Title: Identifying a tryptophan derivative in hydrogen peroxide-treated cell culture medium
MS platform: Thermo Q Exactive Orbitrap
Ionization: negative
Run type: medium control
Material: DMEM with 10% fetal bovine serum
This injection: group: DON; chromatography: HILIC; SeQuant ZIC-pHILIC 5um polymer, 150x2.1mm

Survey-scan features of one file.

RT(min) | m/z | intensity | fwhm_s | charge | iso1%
11.49 | 365.1250 | 6.4e4 | 11 | - | -
11.49 | 93.0178 | 5.8e4 | 126 | - | -
11.49 | 220.0320 | 4.0e4 | 15 | - | -
11.51 | 168.0422 | 2.4e5 | 14 | - | -
11.51 | 84.0080 | 1.8e5 | 367 | - | -
11.51 | 280.0356 | 1.7e5 | 11 | - | -
11.51 | 427.1255 | 1.7e5 | 11 | - | -
11.51 | 94.9965 | 1.2e5 | 18 | - | -
11.51 | 218.0350 | 1.2e5 | 12 | - | -
11.51 | 180.9512 | 7.3e4 | 14 | - | -
11.51 | 321.0080 | 7.3e4 | 19 | 1 | 25
11.51 | 145.0511 | 5.5e4 | 11 | - | -
11.51 | 205.0712 | 3.6e4 | 62 | - | -
11.51 | 245.0562 | 3.0e4 | 14 | - | -
11.51 | 118.9505 | 2.9e4 | 15 | - | -
11.53 | 343.0913 | 1.2e5 | 11 | 1 | 13
11.53 | 80.9641 | 1.2e5 | 195 | - | -
11.53 | 175.0370 | 1.1e5 | 11 | - | -
11.53 | 320.0111 | 9.1e4 | 17 | - | -
11.53 | 91.0388 | 8.5e4 | 5 | - | -
11.53 | 228.0638 | 8.1e4 | 14 | - | -
11.53 | 244.1272 | 6.8e4 | 17 | - | -
11.53 | 226.0482 | 4.4e4 | 14 | - | -
11.53 | 548.1921 | 3.2e4 | 11 | - | -
11.53 | 326.0251 | 2.6e4 | 16 | - | -
11.55 | 272.0541 | 2.3e5 | 12 | 1 | 8
11.55 | 174.9461 | 9.8e4 | 15 | - | -
11.55 | 241.0117 | 9.1e4 | 11 | - | -
11.55 | 300.0491 | 7.4e4 | 12 | - | -
11.55 | 322.0365 | 6.4e4 | 15 | - | -
11.55 | 278.0464 | 5.5e4 | 11 | - | -
11.55 | 461.1130 | 4.8e4 | 11 | - | -
11.55 | 266.0412 | 3.8e4 | 14 | - | -
11.55 | 162.0689 | 2.9e4 | 8 | - | -
11.55 | 356.0243 | 2.8e4 | 9 | - | -
11.55 | 172.9694 | 2.4e4 | 26 | - | -
11.57 | 159.0289 | 1.2e5 | 16 | - | -
11.57 | 137.0102 | 9.9e4 | 5 | - | -
11.57 | 96.9837 | 7.4e4 | 30 | - | -
11.57 | 273.0860 | 4.5e4 | 11 | - | -
11.57 | 272.0890 | 4.2e4 | 13 | - | -
11.57 | 449.1077 | 3.7e4 | 9 | - | -
11.62 | 74.0236 | 2.4e5 | 5 | - | -
11.62 | 94.9959 | 1.2e5 | 17 | - | -
11.62 | 133.0536 | 5.0e4 | 6 | - | -
11.62 | 212.8342 | 3.0e4 | 29 | - | -
11.64 | 558.0657 | 1.5e5 | 14 | 1 | 14
11.64 | 320.1069 | 6.7e4 | 11 | - | -
11.64 | 315.0965 | 2.8e4 | 11 | - | -
11.64 | 140.0707 | 2.7e4 | 90 | - | -
11.67 | 136.0426 | 2.2e5 | 13 | - | -
11.67 | 119.0160 | 1.8e5 | 13 | - | -
11.67 | 311.0061 | 1.3e5 | 14 | - | -
11.67 | 119.0290 | 1.1e5 | 13 | - | -
11.67 | 91.0389 | 9.7e4 | 17 | - | -
11.67 | 114.0186 | 5.9e4 | 17 | - | -
11.67 | 305.9956 | 5.2e4 | 14 | - | -
11.67 | 155.0083 | 5.0e4 | 12 | - | -
11.67 | 292.0603 | 4.3e4 | 9 | - | -
11.67 | 297.0706 | 4.2e4 | 9 | - | -
11.67 | 306.9925 | 3.8e4 | 14 | - | -
11.67 | 192.9975 | 3.5e4 | 9 | - | -
11.67 | 342.0890 | 3.4e4 | 8 | - | -
11.67 | 138.0438 | 2.6e4 | 13 | - | -
11.69 | 159.0217 | 1.7e5 | 12 | - | -
11.69 | 115.0026 | 1.5e5 | 13 | - | -
11.69 | 154.0112 | 8.6e4 | 10 | - | -
11.69 | 189.0397 | 5.6e4 | 40 | - | -
11.69 | 187.0241 | 3.8e4 | 13 | - | -
11.69 | 145.0132 | 2.8e4 | 13 | - | -
11.71 | 137.0680 | 1.4e5 | 14 | - | -
11.71 | 108.0407 | 1.3e5 | 6 | - | -
11.71 | 193.0136 | 8.7e4 | 11 | - | -
11.71 | 195.0293 | 5.4e4 | 13 | - | -
11.71 | 388.9838 | 3.8e4 | 13 | - | -
11.71 | 374.0791 | 3.4e4 | 9 | - | -
11.71 | 115.0156 | 3.1e4 | 13 | - | -
11.71 | 211.0008 | 2.8e4 | 17 | - | -
11.74 | 92.0243 | 2.2e5 | 11 | - | -
11.74 | 236.0302 | 1.4e5 | 11 | - | -
11.74 | 147.0666 | 1.0e5 | 10 | - | -
11.74 | 95.0240 | 6.7e4 | 11 | - | -
11.74 | 397.1149 | 6.6e4 | 13 | - | -
11.74 | 135.0304 | 6.0e4 | 14 | - | -
11.74 | 215.0452 | 5.5e4 | 11 | - | -
11.74 | 160.0618 | 3.9e4 | 13 | - | -
11.74 | 166.0137 | 3.4e4 | 14 | - | -
11.74 | 429.1048 | 3.4e4 | 10 | - | -
11.74 | 125.0346 | 3.3e4 | 30 | - | -
11.74 | 152.0456 | 2.9e4 | 19 | - | -
11.74 | 111.0189 | 2.9e4 | 52 | - | -
11.74 | 140.0108 | 2.8e4 | 14 | - | -
11.74 | 188.0570 | 2.8e4 | 9 | - | -
11.76 | 121.0509 | 1.6e5 | 10 | - | -
11.76 | 75.0206 | 1.2e5 | 11 | - | -
11.76 | 120.0556 | 1.2e5 | 10 | - | -
11.76 | 137.0101 | 1.2e5 | 7 | - | -
11.76 | 81.0447 | 9.7e4 | 51 | - | -
11.76 | 124.0506 | 9.5e4 | 10 | - | -
11.76 | 171.0668 | 9.0e4 | 11 | - | -
11.76 | 105.0447 | 8.2e4 | 10 | - | -
11.76 | 123.0553 | 8.0e4 | 11 | - | -
11.76 | 86.0237 | 4.6e4 | 245 | - | -
11.76 | 149.0235 | 3.6e4 | 13 | - | -
11.76 | 167.0568 | 2.6e4 | 56 | - | -
11.79 | 77.0274 | 1.9e5 | 11 | - | -
11.79 | 388.0146 | 1.4e5 | 11 | - | -
11.79 | 213.9907 | 4.5e4 | 13 | - | -
11.79 | 106.0199 | 2.8e4 | 12 | - | -
11.79 | 264.0651 | 2.7e4 | 7 | - | -
11.81 | 122.0349 | 1.8e5 | 10 | - | -
11.81 | 91.0290 | 1.8e5 | 11 | - | -
11.81 | 148.0506 | 1.7e5 | 10 | - | -
11.81 | 116.0455 | 1.7e5 | 12 | - | -
11.81 | 307.1148 | 1.7e5 | 13 | 1 | 10
11.81 | 136.0506 | 1.6e5 | 13 | - | -
11.81 | 133.0509 | 1.4e5 | 10 | - | -
11.81 | 217.0825 | 1.2e5 | 14 | 1 | 9
11.81 | 110.0349 | 1.2e5 | 11 | - | -
11.81 | 186.0778 | 1.1e5 | 10 | - | -
11.81 | 82.0400 | 9.8e4 | 11 | - | -
11.81 | 149.0459 | 9.1e4 | 10 | - | -
11.81 | 157.0512 | 8.8e4 | 7 | - | -
11.81 | 159.0668 | 8.7e4 | 7 | - | -
11.81 | 134.0349 | 8.3e4 | 10 | - | -
11.81 | 175.0618 | 8.0e4 | 11 | - | -
11.81 | 82.0287 | 6.9e4 | 55 | - | -
11.81 | 162.0665 | 6.6e4 | 10 | - | -
11.81 | 189.0775 | 6.3e4 | 13 | - | -
11.81 | 121.0397 | 5.7e4 | 10 | - | -
11.81 | 68.0130 | 5.5e4 | 11 | - | -
11.81 | 138.0662 | 4.9e4 | 12 | - | -
11.81 | 287.1014 | 4.6e4 | 12 | - | -
11.81 | 97.0396 | 4.6e4 | 13 | - | -
11.81 | 187.0618 | 4.5e4 | 11 | - | -
11.81 | 111.0553 | 4.3e4 | 26 | - | -
11.81 | 72.0080 | 3.8e4 | 17 | - | -
11.81 | 146.0714 | 3.7e4 | 8 | - | -
11.81 | 117.0195 | 3.6e4 | 15 | - | -
11.81 | 341.0735 | 3.6e4 | 9 | - | -
11.81 | 200.0936 | 3.2e4 | 8 | - | -
11.81 | 162.0774 | 3.1e4 | 9 | - | -
11.81 | 184.0622 | 2.9e4 | 10 | - | -
11.81 | 135.0666 | 2.7e4 | 8 | - | -
11.81 | 126.0162 | 2.7e4 | 14 | - | -
11.81 | 140.0455 | 2.6e4 | 11 | - | -
11.81 | 133.0396 | 2.6e4 | 8 | - | -
11.81 | 113.0345 | 2.4e4 | 15 | - | -
11.83 | 144.0143 | 5.4e4 | 14 | - | -
11.83 | 279.0002 | 3.6e4 | 7 | - | -
11.86 | 108.0207 | 2.7e4 | 12 | - | -
11.88 | 215.0323 | 8.4e4 | 5 | - | -
11.88 | 104.0538 | 7.3e4 | 11 | - | -
11.88 | 104.0154 | 6.6e4 | 6 | - | -
11.88 | 284.0989 | 6.6e4 | 9 | - | -
11.88 | 94.9632 | 6.0e4 | 6 | - | -
11.88 | 182.0119 | 3.2e4 | 11 | - | -
11.88 | 188.0169 | 3.1e4 | 16 | - | -
11.88 | 148.0339 | 2.7e4 | 11 | - | -
11.90 | 231.0595 | 1.7e5 | 11 | 1 | 5
11.90 | 174.0400 | 1.3e5 | 12 | - | -
11.90 | 177.0397 | 1.1e5 | 18 | - | -
11.90 | 235.0667 | 9.1e4 | 12 | - | -
11.90 | 144.0268 | 8.9e4 | 14 | - | -
11.90 | 278.9975 | 8.1e4 | 10 | - | -
11.90 | 355.9784 | 6.5e4 | 12 | - | -
11.90 | 159.9919 | 6.2e4 | 15 | - | -
11.90 | 247.0934 | 6.0e4 | 16 | - | -
11.90 | 285.9865 | 4.1e4 | 11 | - | -
11.90 | 232.0566 | 3.6e4 | 12 | - | -
11.90 | 209.0120 | 3.2e4 | 15 | - | -
11.90 | 283.0072 | 2.6e4 | 14 | - | -
11.90 | 275.1017 | 2.6e4 | 10 | - | -
11.90 | 108.0614 | 2.4e4 | 12 | - | -
11.92 | 324.0259 | 7.7e4 | 12 | - | -
11.92 | 243.0985 | 4.5e4 | 15 | - | -
11.92 | 233.0776 | 3.7e4 | 18 | - | -
11.92 | 628.0590 | 2.8e4 | 16 | - | -
11.92 | 166.0089 | 2.7e4 | 15 | - | -
11.92 | 328.0277 | 2.6e4 | 40 | - | -
11.94 | 302.5336 | 1.4e5 | 16 | 2 | 21
11.94 | 296.0381 | 9.3e4 | 13 | - | -
11.94 | 91.0389 | 8.2e4 | 9 | - | -
11.94 | 278.0341 | 8.0e4 | 13 | - | -
11.94 | 314.0416 | 4.4e4 | 13 | - | -
11.94 | 363.9837 | 4.3e4 | 23 | - | -
11.94 | 174.0877 | 3.6e4 | 12 | - | -
11.94 | 300.0450 | 3.6e4 | 12 | - | -
11.94 | 192.0173 | 2.9e4 | 12 | - | -
11.94 | 131.0815 | 2.5e4 | 12 | - | -
11.96 | 232.0102 | 4.6e4 | 13 | - | -
11.96 | 334.1260 | 2.7e4 | 16 | - | -
12.01 | 171.0670 | 4.8e4 | 14 | - | -
12.03 | 146.9964 | 3.2e4 | 13 | - | -
12.06 | 258.0384 | 1.0e5 | 12 | - | -
12.06 | 203.0668 | 5.5e4 | 26 | - | -
12.06 | 251.0035 | 5.5e4 | 14 | - | -
12.06 | 613.1420 | 4.9e4 | 14 | 1 | 16
12.06 | 328.9810 | 2.9e4 | 12 | - | -
12.06 | 446.1523 | 2.6e4 | 18 | - | -
